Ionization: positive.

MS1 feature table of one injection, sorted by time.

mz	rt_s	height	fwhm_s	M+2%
532.493	1035	1.3e1	4	-
356.303	1035	9.1e0	4	-
578.568	1036	4.4e1	17	-
609.618	1036	3.3e1	7	-
629.581	1036	1.9e1	6	-
617.577	1036	1.9e1	3	-
538.530	1036	4.2e1	7	-
406.339	1036	1.8e1	2	-
509.468	1036	1.6e1	4	-
513.406	1036	1.0e1	4	-
758.722	1036	8.1e0	4	-
608.620	1037	4.9e1	9	-
566.569	1037	4.8e1	12	-
217.107	1037	3.1e1	10	-
678.684	1037	2.6e1	4	-
522.501	1037	2.3e1	3	-
696.680	1037	1.7e1	2	-
509.486	1037	1.1e1	5	-
365.884	1037	1.0e1	4	-
399.321	1037	3.3e1	5	-
664.671	1037	2.8e1	6	-
602.567	1037	2.8e1	5	-
623.629	1037	2.4e1	6	-
704.705	1037	1.8e1	6	-
572.526	1037	1.5e1	4	-
547.496	1037	1.5e1	4	-
520.491	1037	1.5e1	3	-
479.431	1037	7.1e0	6	-
443.342	1038	3.9e1	13	-
650.657	1038	3.7e1	6	-
587.537	1038	1.9e1	4	-
628.580	1038	1.9e1	4	-
525.520	1038	1.7e1	7	-
702.711	1038	1.6e1	6	-
331.209	1038	1.4e1	6	-
552.559	1038	3.7e1	9	-
630.602	1038	2.7e1	3	-
673.641	1038	1.9e1	5	-
112.087	1038	1.2e1	7	-
362.928	1038	7.1e0	9	-
564.549	1039	4.6e1	20	-
413.269	1039	3.2e1	14	-
677.672	1039	2.3e1	5	-
577.556	1039	1.9e1	8	-
685.415	1039	1.2e1	7	-
147.936	1039	1.0e1	7	-
477.421	1039	6.1e0	5	-
182.194	1039	4.2e1	15	-
593.570	1039	3.2e1	2	-
355.284	1039	2.8e1	5	-
607.605	1039	2.6e1	5	-
506.472	1039	1.5e1	5	-
480.457	1039	1.1e1	3	-
655.588	1039	8.1e0	4	-
271.192	1039	6.1e0	5	-
620.617	1040	4.4e1	7	-
554.557	1040	3.7e1	5	-
399.312	1040	3.6e1	7	-
261.132	1040	9.1e0	4	-
764.526	1040	8.1e0	5	-
596.619	1040	3.4e1	4	-
563.529	1040	2.3e1	6	-
511.517	1040	1.3e1	5	-
754.711	1040	9.1e0	5	-
182.187	1041	3.8e1	4	-
550.534	1041	3.4e1	13	-
549.520	1041	2.5e1	5	-
547.502	1041	1.9e1	3	-
111.017	1041	1.3e1	4	-
393.307	1041	1.0e1	4	-
652.670	1041	3.1e1	5	-
562.530	1041	3.0e1	7	-
628.572	1041	2.5e1	3	-
265.966	1041	2.4e1	6	-
766.734	1041	7.1e0	2	-
339.351	1042	3.7e1	7	-
632.609	1042	3.6e1	6	-
658.628	1042	2.4e1	3	-
537.526	1042	1.9e1	3	-
492.452	1042	1.2e1	7	-
124.089	1042	1.1e1	6	-
769.642	1042	1.1e1	3	-
478.436	1042	1.0e1	5	-
622.629	1042	4.8e1	12	-
538.539	1042	3.1e1	6	-
533.498	1042	1.8e1	4	-
684.644	1042	1.5e1	7	-
576.551	1043	3.8e1	11	-
646.629	1043	3.5e1	25	-
605.588	1043	3.0e1	8	-
112.090	1043	1.2e1	3	-
608.619	1043	4.5e1	4	-
577.539	1043	3.0e1	5	-
613.552	1043	2.4e1	4	-
633.612	1043	2.4e1	4	-
575.415	1043	1.6e1	5	-
740.723	1043	8.1e0	3	-
487.366	1044	2.9e1	4	-
581.595	1044	2.5e1	5	-
690.678	1044	2.3e1	4	-
391.293	1044	1.9e1	4	-
496.498	1044	1.5e1	3	-
520.481	1044	2.5e1	8	-
561.524	1044	2.1e1	2	-
677.651	1044	1.5e1	4	-
149.017	1044	6.1e0	5	-
596.609	1045	4.8e1	9	-
592.573	1045	4.3e1	7	-
574.535	1045	2.8e1	8	-
631.600	1045	1.9e1	8	-
599.510	1045	1.6e1	5	-
486.259	1045	1.1e1	4	-
610.624	1045	4.3e1	12	-
648.644	1045	3.1e1	9	-
666.680	1045	2.7e1	5	-
628.589	1045	2.6e1	5	-
548.523	1045	2.5e1	5	-
508.483	1045	2.2e1	8	-
555.576	1045	1.7e1	5	-
619.466	1045	1.6e1	6	-
714.706	1045	1.3e1	3	-
197.978	1045	9.1e0	4	-
538.530	1046	3.2e1	4	-
676.664	1046	3.1e1	8	-
595.603	1046	2.8e1	4	-
399.319	1046	2.1e1	10	-
215.129	1046	2.0e1	3	-
498.496	1046	1.9e1	4	-
580.577	1046	4.7e1	12	-
619.611	1046	2.5e1	3	-
147.934	1046	1.3e1	3	-
146.987	1047	3.5e1	7	-
589.546	1047	2.3e1	11	-
575.538	1047	1.6e1	4	-
641.608	1047	1.6e1	5	-
259.155	1047	1.3e1	8	-
480.454	1047	1.0e1	2	-
548.531	1047	2.9e1	6	-
546.492	1047	1.8e1	6	-
124.086	1047	1.3e1	9	-
470.455	1047	1.1e1	5	-
112.020	1047	6.1e0	5	-
670.647	1048	1.9e1	4	-
618.600	1048	4.4e1	5	-
619.440	1048	1.2e1	4	-
608.612	1049	4.4e1	3	-
273.170	1049	4.2e1	14	-
590.559	1049	3.8e1	13	-
646.639	1049	3.2e1	9	-
692.694	1049	2.9e1	4	-
561.522	1049	2.1e1	5	-
511.493	1049	1.3e1	4	-
597.622	1049	1.3e1	5	-
355.285	1049	1.2e1	6	-
566.565	1049	4.8e1	9	-
552.550	1049	4.4e1	15	-
604.577	1049	3.6e1	14	-
226.953	1049	2.9e1	3	-
661.651	1049	1.4e1	3	-
592.584	1050	4.6e1	4	-
632.618	1050	4.6e1	11	-
524.514	1050	2.8e1	5	-
659.627	1050	1.8e1	7	-
173.076	1050	1.1e1	5	-
563.543	1050	3.2e1	6	-
672.651	1050	3.0e1	8	-
644.610	1050	3.0e1	5	-
674.649	1050	2.8e1	5	-
406.334	1050	1.7e1	12	-
586.543	1050	1.7e1	8	-
688.682	1050	1.5e1	4	-
726.668	1050	1.1e1	4	-
562.532	1051	3.7e1	4	-
577.549	1051	2.4e1	6	-
549.531	1051	2.3e1	4	-
519.475	1051	1.0e1	4	-
606.598	1051	5.0e1	33	-
535.499	1051	2.1e1	3	-
582.597	1052	3.9e1	13	-
580.584	1052	3.8e1	3	-
676.670	1052	3.4e1	7	-
540.545	1052	3.1e1	7	-
581.589	1052	2.7e1	6	-
599.519	1052	1.6e1	4	-
716.687	1052	2.1e1	3	-
573.518	1052	1.6e1	3	-
594.591	1053	4.3e1	4	-
651.662	1053	2.4e1	3	-
560.527	1053	2.1e1	4	-
698.672	1053	1.1e1	4	-
751.514	1053	8.4e0	5	-
467.450	1053	7.1e0	5	-
608.611	1053	4.5e1	15	-
536.521	1053	3.4e1	11	-
602.564	1053	3.3e1	9	-
611.626	1053	1.9e1	6	-
686.659	1053	1.8e1	6	-
512.511	1053	1.7e1	8	-
620.619	1054	4.5e1	5	-
568.582	1054	3.4e1	6	-
217.111	1054	2.4e1	4	-
633.603	1054	2.1e1	5	-
250.182	1054	1.2e1	6	-
149.930	1054	1.1e1	6	-
100.113	1055	2.4e1	3	-
607.601	1055	2.0e1	4	-
689.674	1055	1.1e1	4	-
355.290	1055	9.9e0	2	-
339.349	1055	2.4e1	5	-
102.092	1055	1.8e1	13	-
671.616	1055	1.3e1	6	-
597.678	1055	6.9e0	4	-
446.122	1056	1.5e1	3	-
663.465	1056	1.2e1	10	-
257.133	1056	8.1e0	5	-
580.591	1057	3.0e1	4	-
544.492	1057	1.6e1	3	-
227.953	1057	9.1e0	3	-
606.603	1057	5.0e1	5	-
648.640	1057	3.9e1	23	-
413.271	1057	2.9e1	12	-
577.551	1057	2.7e1	4	-
443.330	1057	2.0e1	4	-
530.843	1057	2.0e1	6	-
590.564	1058	3.4e1	6	-
704.691	1058	2.5e1	5	-
129.989	1058	2.4e1	20	-
603.564	1058	2.4e1	5	-
521.493	1058	1.3e1	5	-
157.087	1058	1.1e1	11	-
498.909	1058	4.8e1	8	-
574.545	1058	2.6e1	4	-
609.609	1058	2.5e1	8	-
782.752	1058	8.7e0	3	-
566.885	1059	4.8e1	3	-
718.714	1059	1.7e1	6	-
945.834	1059	1.3e1	4	-
576.554	1059	3.8e1	5	-
702.876	1059	3.6e1	5	-
582.591	1059	3.5e1	5	-
630.599	1059	3.2e1	6	-
469.928	1059	3.2e1	4	-
102.131	1059	2.2e1	5	-
716.694	1059	1.6e1	4	-
519.463	1059	1.5e1	5	-
970.703	1059	1.0e1	4	-
440.953	1059	7.9e0	4	-
581.584	1060	2.6e1	6	-
563.542	1060	2.4e1	5	-
666.824	1060	2.3e1	5	-
664.675	1060	3.6e1	6	-
577.544	1060	3.3e1	4	-
588.545	1060	3.1e1	7	-
589.538	1060	2.5e1	5	-
644.625	1060	2.3e1	5	-
124.087	1060	1.1e1	3	-
552.550	1061	5.0e1	5	-
566.892	1061	3.5e1	3	-
554.560	1061	3.2e1	5	-
610.461	1061	2.1e1	4	-
555.575	1061	1.7e1	8	-
634.630	1061	3.9e1	4	-
538.536	1061	3.7e1	7	-
522.504	1061	2.9e1	6	-
674.655	1061	2.6e1	6	-
570.595	1061	2.0e1	5	-
572.507	1061	1.9e1	4	-
666.589	1061	1.6e1	5	-
545.501	1061	1.1e1	4	-
569.483	1061	9.1e0	4	-
578.565	1062	4.4e1	7	-
579.569	1062	3.0e1	4	-
575.534	1062	2.3e1	3	-
548.531	1062	2.2e1	6	-
301.165	1062	1.1e1	6	-
632.612	1062	3.8e1	12	-
595.603	1062	2.5e1	4	-
589.547	1062	2.5e1	5	-
658.646	1062	2.0e1	3	-
537.523	1062	1.9e1	7	-
734.786	1062	1.8e1	6	-
145.982	1062	1.7e1	4	-
611.500	1062	1.4e1	6	-
602.575	1063	3.4e1	3	-
512.523	1063	2.2e1	7	-
580.569	1063	4.4e1	6	-
596.602	1063	3.9e1	5	-
550.538	1063	3.7e1	16	-
551.532	1063	2.9e1	6	-
629.574	1063	2.7e1	6	-
401.949	1063	2.2e1	5	-
539.525	1063	2.0e1	5	-
532.490	1063	1.7e1	10	-
544.485	1063	1.6e1	4	-
718.738	1063	1.6e1	3	-
170.097	1063	1.4e1	4	-
129.993	1064	2.8e1	8	-
326.890	1064	2.5e1	4	-
583.595	1064	1.3e1	5	-
604.573	1064	4.2e1	5	-
592.588	1064	3.8e1	5	-
536.521	1064	3.3e1	7	-
616.578	1064	2.8e1	6	-
614.551	1064	2.6e1	4	-
215.128	1064	2.1e1	5	-
570.467	1064	1.8e1	4	-
601.545	1065	2.7e1	5	-
654.608	1065	2.5e1	3	-
580.584	1065	4.6e1	10	-
563.526	1065	2.9e1	5	-
600.538	1065	2.3e1	4	-
259.153	1065	1.7e1	4	-
659.608	1065	1.7e1	3	-
594.596	1066	4.9e1	15	-
591.554	1066	3.2e1	6	-
638.653	1066	3.1e1	3	-
524.518	1066	2.4e1	9	-
618.596	1067	4.3e1	5	-
628.566	1067	2.6e1	4	-
510.498	1067	2.4e1	5	-
102.132	1067	1.5e1	3	-
644.607	1067	2.5e1	4	-
559.496	1067	1.5e1	4	-
676.667	1068	3.3e1	3	-
534.500	1068	2.3e1	6	-
217.110	1068	1.9e1	8	-
584.609	1068	1.8e1	2	-
663.638	1068	2.8e1	6	-
137.968	1069	3.8e1	5	-
194.974	1069	2.6e1	2	-
178.996	1070	3.6e1	4	-
504.718	1070	1.8e1	3	-
645.649	1070	1.6e1	6	-
420.789	1070	3.8e1	6	-
201.011	1070	3.0e1	3	-
491.708	1070	1.9e1	5	-
158.004	1071	3.0e1	4	-
112.962	1071	4.8e1	10	-
139.471	1071	1.6e1	4	-
370.833	1072	2.6e1	4	-
124.960	1072	1.9e1	3	-
469.714	1072	7.1e0	5	-
133.930	1073	4.1e1	3	-
145.931	1073	3.1e1	2	-
354.841	1073	3.0e1	4	-
429.750	1073	2.1e1	4	-
163.993	1073	1.9e1	10	-
293.864	1074	3.4e1	2	-
126.965	1074	3.0e1	12	-
176.975	1075	2.3e1	7	-
102.508	1075	1.0e1	6	-
419.764	1075	9.1e0	4	-
288.890	1076	1.5e1	5	-
130.010	1076	9.1e0	8	-
156.970	1076	5.0e1	8	-
494.817	1076	3.6e1	7	-
273.904	1076	1.4e1	5	-
404.798	1076	1.4e1	5	-
259.890	1077	4.8e1	8	-
304.893	1077	4.2e1	7	-
262.866	1077	3.3e1	2	-
117.938	1077	2.8e1	10	-
478.728	1077	1.0e1	5	-
138.998	1078	2.2e1	9	-
103.960	1078	9.1e0	5	-
145.939	1078	4.1e1	6	-
263.875	1078	3.2e1	3	-
144.983	1078	2.7e1	10	-
406.798	1078	2.4e1	6	-
411.795	1078	1.2e1	5	-
111.522	1078	1.0e1	11	-
170.984	1078	9.2e0	4	-
112.523	1078	7.1e0	4	-
512.831	1079	3.7e1	7	-
262.857	1079	2.3e1	4	-
685.584	1079	6.1e0	4	-
480.724	1079	3.3e1	10	-
131.974	1079	2.6e1	4	-
597.653	1079	2.5e1	6	-
109.021	1079	2.1e1	11	-
199.993	1080	2.7e1	4	-
285.891	1080	2.3e1	7	-
300.905	1080	2.2e1	5	-
305.899	1080	1.8e1	3	-
409.787	1080	1.7e1	3	-
185.924	1080	1.5e1	3	-
273.897	1080	1.3e1	4	-
201.872	1080	7.1e0	4	-
110.521	1080	3.4e1	14	-
301.887	1080	2.0e1	6	-
247.869	1081	1.6e1	3	-
180.990	1081	1.4e1	6	-
398.750	1081	6.1e0	3	-
270.890	1082	2.5e1	4	-
148.469	1082	1.0e1	4	-
103.955	1082	9.1e0	7	-
321.897	1082	6.3e0	5	-
112.960	1083	4.8e1	8	-
263.874	1083	3.8e1	6	-
145.935	1083	3.1e1	4	-
